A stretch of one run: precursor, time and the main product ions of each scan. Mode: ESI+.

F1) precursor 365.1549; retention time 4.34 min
363.179  100
363.212  86
163.054  70
165.002  70
260.171  70
153.097  68
309.199  59
341.276  59
227.163  54
101.058  51

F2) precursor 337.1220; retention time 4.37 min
335.218  100
335.130  71
335.184  58
131.051  51
202.110  51
250.231  51
237.150  47
317.287  47
291.189  44
300.107  44

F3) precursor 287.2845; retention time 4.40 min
226.217  100
227.221  32
270.244  7
127.107  7
285.273  6
240.228  5
229.220  5
158.998  5
98.973  4
117.089  4

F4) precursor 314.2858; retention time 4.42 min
278.248  100
149.058  52
279.253  19
105.033  18
248.239  17
296.261  16
276.231  12
295.228  11
150.064  10
297.256  9

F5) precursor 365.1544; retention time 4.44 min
267.268  100
213.161  75
363.227  69
167.069  67
199.170  64
294.052  61
124.053  58
105.032  56
303.198  56
346.244  56

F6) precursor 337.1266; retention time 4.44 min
335.188  100
335.120  84
260.171  61
193.048  58
199.060  58
219.098  55
299.209  55
313.144  55
335.219  55
120.935  53

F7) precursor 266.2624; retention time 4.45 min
234.220  100
199.069  82
264.228  72
209.937  67
236.235  67
104.056  64
111.047  64
153.094  59
248.232  59
99.042  54

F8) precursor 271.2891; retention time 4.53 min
240.232  100
241.233  17
254.245  13
117.997  7
169.070  7
215.169  7
241.991  6
184.177  6
231.154  6
242.253  6

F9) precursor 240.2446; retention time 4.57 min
105.033  100
163.074  71
164.076  48
140.141  32
191.122  32
95.085  29
125.060  29
163.113  29
201.116  29
210.185  28

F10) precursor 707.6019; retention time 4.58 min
365.277  100
240.232  44
366.281  21
365.138  20
366.138  19
307.274  19
262.216  15
126.052  14
241.234  9
129.101  8

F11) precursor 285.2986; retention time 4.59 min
240.231  100
241.234  25
119.051  5
138.880  5
283.167  5
240.185  5
247.142  5
125.096  5
192.179  5
247.211  5

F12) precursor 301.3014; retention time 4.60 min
240.233  100
241.235  18
121.100  6
286.273  4
266.253  3
103.077  3
95.083  3
97.063  3
225.056  3

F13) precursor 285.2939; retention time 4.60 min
240.231  100
241.236  15
131.108  13
147.045  12
265.253  8
107.091  7
116.074  7
137.096  7
195.072  7
106.087  7

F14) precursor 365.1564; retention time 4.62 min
141.116  100
344.855  58
123.045  54
109.099  52
128.030  52
307.270  50
173.113  48
305.209  48
257.159  46
282.131  46

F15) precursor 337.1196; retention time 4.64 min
335.219  100
335.183  42
262.086  24
266.125  24
213.092  23
321.321  22
223.100  21
143.037  19
239.237  19
254.060  19

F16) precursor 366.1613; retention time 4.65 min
364.306  100
161.093  93
121.042  89
349.244  82
243.098  75
278.108  75
364.218  75
107.974  71
123.078  68
202.070  68

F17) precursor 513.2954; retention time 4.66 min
461.327  100
213.156  91
356.155  88
147.045  78
259.172  75
379.128  75
109.066  72
493.297  72
182.089  69
212.103  66

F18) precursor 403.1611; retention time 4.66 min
313.078  100
243.155  69
211.028  65
312.057  55
259.062  53
327.059  51
314.081  49
147.050  47
272.277  47
388.175  47

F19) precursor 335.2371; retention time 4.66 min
123.076  100
131.087  96
168.050  91
278.095  91
289.130  91
276.198  87
235.058  83
272.165  83
318.203  83
149.061  78

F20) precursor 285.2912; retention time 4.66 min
240.233  100
241.234  47
167.111  43
125.096  40
166.959  40
253.262  40
223.201  39
247.239  39
108.962  36
165.161  36

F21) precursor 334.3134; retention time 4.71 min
316.283  100
317.292  29
298.273  28
149.059  16
311.065  13
245.225  11
250.253  11
332.310  8
105.038  8
204.105  8

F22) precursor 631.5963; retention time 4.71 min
316.285  100
280.263  28
317.287  27
298.274  14
250.252  11
281.267  7
318.290  5
260.240  5
299.278  5
278.247  4

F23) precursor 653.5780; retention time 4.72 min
338.266  100
339.267  31
316.282  23
298.274  7
335.214  7
651.378  6
250.253  6
337.100  6
339.310  5
340.263  5

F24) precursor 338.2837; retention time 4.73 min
239.129  100
322.216  100
336.220  100
255.209  92
317.126  92
221.964  88
230.112  88
207.161  84
218.953  80
277.141  80

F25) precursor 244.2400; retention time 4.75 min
227.200  100
228.204  30
183.174  25
201.079  20
128.080  19
145.082  19
206.978  17
161.095  16
173.011  16
184.180  15

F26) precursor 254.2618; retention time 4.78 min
224.234  100
236.236  93
237.238  60
195.909  54
163.076  48
225.240  39
105.034  37
170.072  34
183.105  34
184.215  34

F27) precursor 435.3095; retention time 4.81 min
433.147  100
139.051  65
121.039  48
408.054  40
339.051  35
418.120  33
433.259  32
263.204  31
343.059  28
433.218  27

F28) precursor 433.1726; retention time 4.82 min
317.063  100
403.101  88
345.058  78
373.055  74
339.047  69
289.069  67
360.085  67
387.073  65
417.262  60
183.030  55

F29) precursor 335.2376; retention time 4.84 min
316.288  100
333.202  62
150.064  25
154.095  25
196.982  25
280.264  24
333.166  24
261.893  23
101.058  21
106.037  21

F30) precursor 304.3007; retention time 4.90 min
286.275  100
268.262  71
287.278  28
269.268  21
256.261  16
250.251  12
288.274  10
197.194  10
233.234  10
270.263  9

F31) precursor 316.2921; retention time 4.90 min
298.273  100
149.061  87
280.262  58
105.033  46
251.197  31
280.201  26
281.210  22
111.066  21
257.163  21
150.065  20

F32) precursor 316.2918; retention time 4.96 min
280.262  100
298.274  79
254.249  50
299.276  25
149.060  25
105.032  20
262.250  16
263.241  11
255.252  10
239.237  9

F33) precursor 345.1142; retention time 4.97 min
163.076  100
164.078  23
174.991  14
330.300  11
105.032  11
241.234  11
330.075  10
283.055  10
287.057  10
121.101  9

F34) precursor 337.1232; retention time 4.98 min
335.216  100
335.130  55
215.067  45
297.990  45
165.089  42
237.104  40
251.181  40
314.049  38
331.105  38
315.171  36

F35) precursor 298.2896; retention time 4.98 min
280.264  100
281.266  29
257.247  21
163.075  15
250.255  11
262.251  9
239.165  7
282.266  7
258.249  6
275.256  6

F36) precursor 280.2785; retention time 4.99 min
239.163  100
250.251  70
163.074  36
106.043  31
114.129  30
203.946  30
278.254  30
149.135  29
151.111  29
183.038  29

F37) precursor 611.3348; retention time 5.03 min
385.218  100
125.098  97
268.267  73
609.365  70
231.085  68
99.081  65
105.034  65
147.120  65
365.244  65
422.669  62

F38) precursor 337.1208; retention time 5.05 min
335.217  100
163.021  84
335.121  81
205.077  78
135.120  75
270.054  69
319.222  69
274.153  66
279.099  66
318.235  63

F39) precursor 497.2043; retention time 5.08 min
267.163  100
447.309  88
428.328  82
396.107  79
317.069  76
361.174  74
205.055  71
465.307  71
433.198  68
494.250  68

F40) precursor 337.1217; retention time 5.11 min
335.222  100
335.164  64
280.084  45
335.124  42
171.988  40
264.115  40
284.155  40
149.133  36
263.082  36
315.104  36

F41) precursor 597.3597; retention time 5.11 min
595.344  100
413.217  65
576.224  65
168.091  59
284.095  54
261.147  52
457.194  52
235.106  50
239.163  50
304.154  50

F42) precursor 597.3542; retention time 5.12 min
595.344  100
145.099  23
357.237  19
314.201  19
120.090  17
595.244  17
422.052  16
107.085  15
151.100  15
169.103  15

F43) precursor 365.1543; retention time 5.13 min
195.106  100
121.064  93
211.096  93
226.119  93
285.101  89
163.072  81
174.098  78
219.151  78
155.103  74
251.046  74

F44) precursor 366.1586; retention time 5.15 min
332.177  100
230.119  87
282.134  87
243.096  83
155.106  77
212.095  77
324.092  73
177.163  70
319.207  70
325.214  70

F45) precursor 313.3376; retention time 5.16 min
268.263  100
149.060  34
269.267  18
149.024  10
279.230  9
295.227  9
135.085  7
121.101  6
214.147  6
259.217  6

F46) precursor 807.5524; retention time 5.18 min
393.308  100
394.313  38
335.303  35
437.190  27
290.247  17
415.208  14
336.316  11
268.268  10
409.292  10
410.182  9

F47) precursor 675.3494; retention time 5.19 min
437.195  100
438.193  42
365.133  11
439.198  11
673.404  11
383.258  9
296.180  8
477.267  8
200.145  8
227.127  8

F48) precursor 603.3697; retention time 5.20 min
415.233  100
227.129  53
585.326  51
397.222  45
416.237  28
567.320  25
586.327  21
568.321  12
398.224  12
125.098  10

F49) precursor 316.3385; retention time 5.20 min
149.060  100
314.324  84
300.292  76
105.035  57
282.277  49
270.278  48
279.230  44
293.092  40
179.177  31
299.237  31

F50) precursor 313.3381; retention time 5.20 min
268.264  100
149.059  55
295.227  37
269.268  27
150.063  24
105.034  24
294.282  18
259.201  16
197.138  13
211.161  13

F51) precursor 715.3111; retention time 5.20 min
177.053  100
145.028  43
327.159  26
203.105  23
353.106  22
178.061  21
521.221  10
201.091  10
392.239  10
709.677  10

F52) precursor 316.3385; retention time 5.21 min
314.325  100
149.059  80
150.067  49
269.265  47
105.033  44
298.313  43
313.315  29
174.127  26
219.221  23
229.070  23

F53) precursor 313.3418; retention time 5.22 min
149.060  100
268.263  53
106.088  43
279.238  29
277.213  28
269.267  24
124.119  22
272.287  22
95.085  21
105.034  21

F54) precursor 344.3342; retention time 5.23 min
308.295  100
163.077  59
278.283  31
326.306  21
309.296  20
164.079  16
105.032  10
133.062  9
291.272  9
136.120  8

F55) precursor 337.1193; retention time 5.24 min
335.218  100
303.231  11
189.091  10
252.036  10
285.833  9
279.097  8
327.322  8
293.160  7
332.072  7
257.250  7

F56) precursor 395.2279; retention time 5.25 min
177.091  100
105.033  22
178.095  21
273.168  20
129.055  13
201.113  13
123.041  9
377.196  7
109.099  6
378.205  6

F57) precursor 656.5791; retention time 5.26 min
344.315  100
345.316  37
308.296  35
326.304  32
288.267  17
327.309  16
283.161  14
364.135  11
453.245  11
91.054  11

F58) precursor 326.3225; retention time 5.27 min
285.277  100
308.294  60
303.291  22
286.282  22
267.270  20
309.301  16
293.218  14
290.282  14
225.226  13
278.287  13

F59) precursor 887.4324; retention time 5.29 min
885.455  100
117.070  89
155.086  89
277.154  89
299.196  85
629.049  85
110.075  81
437.246  81
513.272  81
111.095  78

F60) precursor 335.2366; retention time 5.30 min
333.320  100
181.053  76
94.039  74
333.200  74
233.229  68
297.163  68
217.034  65
307.244  65
105.032  62
135.004  62

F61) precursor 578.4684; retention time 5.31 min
337.105  100
335.218  63
335.125  45
338.103  25
336.221  12
335.181  11
575.325  10
333.205  9
285.161  9
337.199  9

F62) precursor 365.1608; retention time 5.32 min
363.213  100
250.149  97
267.057  86
263.079  83
330.249  79
362.763  79
125.982  76
280.987  76
317.207  76
193.123  72

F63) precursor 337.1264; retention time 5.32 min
335.221  100
236.016  37
272.720  34
213.176  31
111.116  30
159.972  30
307.224  30
189.104  29
251.166  29
283.806  29

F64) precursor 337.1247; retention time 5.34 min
335.220  100
237.098  15
90.948  14
317.203  14
199.150  14
335.123  14
239.166  13
280.281  12
141.959  12
166.097  12

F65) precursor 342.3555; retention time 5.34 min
163.074  100
105.034  26
115.074  19
239.923  12
105.073  11
119.088  10
210.119  10
211.083  10
259.185  9
326.013  9

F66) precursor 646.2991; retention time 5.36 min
337.105  100
149.060  51
315.123  22
105.033  9
316.125  6
150.063  6
332.149  4

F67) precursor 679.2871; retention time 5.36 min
365.136  100
337.105  53
366.137  33
338.118  16
342.057  11
149.057  10
362.325  10
254.073  10
278.297  10
580.163  10

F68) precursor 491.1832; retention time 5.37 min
334.097  100
149.060  15
335.100  14
475.108  13
105.033  12
371.080  8
476.109  5
267.054  4
249.043  3

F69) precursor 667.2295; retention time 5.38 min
353.079  100
354.081  25
355.080  10
149.060  7

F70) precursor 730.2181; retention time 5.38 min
434.076  100
416.064  74
435.075  45
149.059  25
179.002  21
337.104  21
160.989  19
215.023  18
285.070  18
197.006  16

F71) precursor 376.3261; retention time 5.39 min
149.060  100
105.033  29
150.063  20
255.230  10
338.106  4
337.108  4
340.277  4
374.326  4
118.049  4
121.066  3

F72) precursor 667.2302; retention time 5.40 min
353.079  100
355.074  15
354.083  14
665.316  6
105.035  6
338.105  5
460.264  4
110.104  4
466.023  4
351.123  4

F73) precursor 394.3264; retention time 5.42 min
110.071  100
156.076  37
376.294  27
155.066  21
93.040  19
337.115  19
377.295  19
165.081  18
338.115  18
379.112  18

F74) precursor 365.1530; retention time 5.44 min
243.103  100
363.166  97
108.055  66
138.103  63
144.092  58
237.116  58
248.163  58
363.247  58
109.103  53
128.062  53

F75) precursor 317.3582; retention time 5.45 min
149.060  100
105.033  19
150.062  17
245.227  10
179.144  7
263.237  7
253.252  7
315.195  6
141.961  6
141.172  5

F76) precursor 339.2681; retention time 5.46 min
337.105  100
212.083  5
159.968  4
223.107  4
230.097  3
268.087  3
292.238  3

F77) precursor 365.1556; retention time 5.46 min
209.108  100
195.103  96
193.119  88
243.103  84
133.103  80
145.067  80
149.024  80
154.117  80
306.307  76
327.159  76

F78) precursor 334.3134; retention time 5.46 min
149.059  100
105.034  52
150.063  17
281.249  9
332.318  8
314.301  7
258.273  6
297.207  6
106.036  6
263.236  6

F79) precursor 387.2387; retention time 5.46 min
191.106  100
237.146  47
173.096  29
192.109  17
238.154  15
145.067  15
282.278  13
105.069  10
135.081  9
147.082  8

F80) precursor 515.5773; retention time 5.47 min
258.279  100
259.282  22
240.265  7
513.359  4
325.206  4
159.118  4
122.081  3
189.112  3
359.253  3
396.019  3

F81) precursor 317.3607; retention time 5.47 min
149.060  100
150.063  20
105.034  17
253.251  14
245.231  13
107.050  10
159.982  9
246.221  9
247.125  9
127.150  8

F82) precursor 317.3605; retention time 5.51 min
149.060  100
105.033  23
212.089  7
150.062  7
227.036  7
133.107  6
147.076  6
151.064  6
204.159  6
297.289  6

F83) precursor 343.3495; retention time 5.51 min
163.076  100
282.278  84
105.033  22
326.305  18
341.136  16
283.288  13
282.328  12
172.949  11
243.115  10
267.173  10

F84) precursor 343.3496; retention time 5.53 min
163.075  100
282.279  39
105.033  32
164.083  13
326.305  12
256.236  9
136.924  8
283.283  8
256.153  7
263.098  6

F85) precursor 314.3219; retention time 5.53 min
149.060  100
296.293  55
105.033  28
297.295  22
149.024  15
150.063  11
106.037  10
277.215  10
277.174  7
296.255  7

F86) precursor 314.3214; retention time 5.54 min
149.059  100
296.294  84
297.300  25
105.034  19
295.229  10
151.114  9
149.022  8
150.061  8
268.263  8
227.133  8

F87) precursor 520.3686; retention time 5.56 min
184.073  100
125.000  11
149.061  8
185.077  7
193.086  7
293.098  6
517.309  6
105.037  6
146.089  5
337.270  5

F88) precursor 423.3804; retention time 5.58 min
320.294  100
421.325  24
420.320  17
321.299  16
110.071  8
322.302  5
106.082  5
228.947  5
402.124  5
95.060  4

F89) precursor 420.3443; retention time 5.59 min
320.295  100
110.069  43
156.077  11
321.291  9
276.211  9
418.292  9
227.972  9
238.975  9
142.158  8
234.939  8

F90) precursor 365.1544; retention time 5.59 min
209.115  100
154.936  53
173.053  53
171.066  51
359.148  51
221.115  49
363.158  47
181.114  45
243.096  45
274.051  45

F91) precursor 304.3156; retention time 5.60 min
212.237  100
91.056  22
289.177  22
213.243  18
113.061  16
164.110  14
188.088  13
261.141  13
263.898  13
259.210  13

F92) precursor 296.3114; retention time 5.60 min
257.249  100
278.287  30
266.286  28
279.292  24
153.093  16
171.121  15
258.251  15
111.116  14
135.078  14
239.197  13

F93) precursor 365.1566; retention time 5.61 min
363.157  100
127.031  5
146.111  5
179.017  5
231.142  5
268.166  5
302.133  5
191.190  4
231.103  4
331.200  4

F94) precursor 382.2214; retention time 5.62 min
191.106  100
135.082  34
232.130  32
367.332  31
380.306  26
156.051  25
191.136  25
228.051  25
317.147  23
93.068  22

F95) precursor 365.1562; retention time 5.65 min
363.157  100
109.063  19
135.120  19
138.057  18
105.033  17
109.105  17
317.285  17
345.284  17
285.098  16
347.256  16

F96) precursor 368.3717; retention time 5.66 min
366.139  100
308.299  32
277.218  24
328.203  23
120.103  22
290.287  21
365.142  21
179.140  20
352.315  20
181.162  19

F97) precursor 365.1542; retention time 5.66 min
215.908  100
341.140  100
125.067  92
267.261  92
135.041  83
105.069  79
199.108  79
256.070  79
343.196  79

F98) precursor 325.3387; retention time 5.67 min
285.280  100
281.291  58
141.101  44
111.091  31
155.116  31
142.106  29
286.285  29
197.164  26
225.191  24
183.149  23

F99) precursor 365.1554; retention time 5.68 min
363.246  100
248.131  96
145.070  89
105.069  79
339.186  79
135.081  75
144.092  75
209.116  75
243.101  75
359.242  75

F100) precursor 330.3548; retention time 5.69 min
149.060  100
105.034  20
119.047  16
163.075  12
164.076  10
265.221  10
292.320  10
106.043  8
186.063  8
266.992  8

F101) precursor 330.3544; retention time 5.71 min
149.059  100
163.074  46
105.033  15
150.062  9
119.048  8
149.021  8
151.096  6
238.128  6
274.104  6
313.296  6

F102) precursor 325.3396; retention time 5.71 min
285.277  100
282.296  60
141.101  51
281.293  36
263.249  35
303.294  35
289.285  31
249.247  29
307.222  28
309.143  28

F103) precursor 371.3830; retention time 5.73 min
369.349  100
282.279  98
310.310  57
326.307  57
311.310  45
308.298  36
335.254  25
283.279  23
355.244  19
142.080  18

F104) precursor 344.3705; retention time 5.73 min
163.075  100
105.033  64
164.078  43
102.091  34
342.361  34
149.060  25
120.082  21
165.081  16
119.047  15
142.975  14

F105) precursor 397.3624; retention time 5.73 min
296.294  100
297.297  12

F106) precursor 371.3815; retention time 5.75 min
282.280  100
369.347  87
336.326  50
326.303  39
310.312  32
351.247  29
277.214  24
283.286  21
107.083  18
151.110  18

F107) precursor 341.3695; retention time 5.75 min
163.075  100
296.294  62
105.033  48
102.090  33
111.089  31
121.103  29
186.128  27
339.145  27
164.084  24
179.084  24

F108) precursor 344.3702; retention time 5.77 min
163.075  100
342.352  62
105.032  42
297.297  23
95.082  18
234.235  18
246.156  18
258.082  18
102.090  18
129.103  18

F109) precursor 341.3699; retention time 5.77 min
163.077  100
296.293  94
105.033  72
106.037  27
131.085  26
267.118  26
209.117  24
92.865  23
197.127  23
285.282  23

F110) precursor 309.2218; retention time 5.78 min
291.196  100
165.091  33
163.076  32
292.195  26
307.092  26
263.200  25
153.091  18
245.192  16
273.184  15
107.085  14

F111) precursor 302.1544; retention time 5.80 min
163.075  100
105.032  28
164.080  25
285.275  10
282.271  8
284.139  7
259.246  7
106.035  6
165.092  6
281.087  6

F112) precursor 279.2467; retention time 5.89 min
137.133  100
123.117  67
95.085  66
187.149  64
109.100  53
261.220  41
181.125  36
209.156  35
135.116  28
151.148  27

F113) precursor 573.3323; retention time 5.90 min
313.274  100
314.276  33
393.240  29
555.297  24
537.277  19
365.129  14
335.076  12
538.282  11
98.985  11
573.330  10

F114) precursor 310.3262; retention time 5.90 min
133.085  100
151.096  92
291.253  74
125.094  62
125.058  59
237.996  59
263.217  59
292.303  56
254.872  54
232.228  49

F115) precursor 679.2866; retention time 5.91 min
337.106  100
365.137  65
366.139  24
338.108  23
357.298  8
677.327  8
143.113  7
335.151  6
247.232  6
677.418  6

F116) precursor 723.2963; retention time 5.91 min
381.109  100
385.267  32
382.114  28
383.109  24
227.196  11
366.136  11
105.033  8
181.107  7
152.984  6
198.153  6

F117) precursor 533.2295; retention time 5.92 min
362.128  100
163.074  23
363.135  22
531.372  18
503.135  16
399.109  13
105.034  9
530.432  9
530.351  8
364.123  6

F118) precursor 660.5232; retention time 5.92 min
365.132  100
643.463  56
644.472  55
366.136  52
353.222  35
273.236  33
358.211  31
487.717  31
327.084  29
279.107  28

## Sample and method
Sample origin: Homo sapiens
Instrument: maXis
Study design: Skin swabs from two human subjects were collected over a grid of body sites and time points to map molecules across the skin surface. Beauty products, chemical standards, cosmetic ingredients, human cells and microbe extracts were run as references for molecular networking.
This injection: material: skin swab
Dataset: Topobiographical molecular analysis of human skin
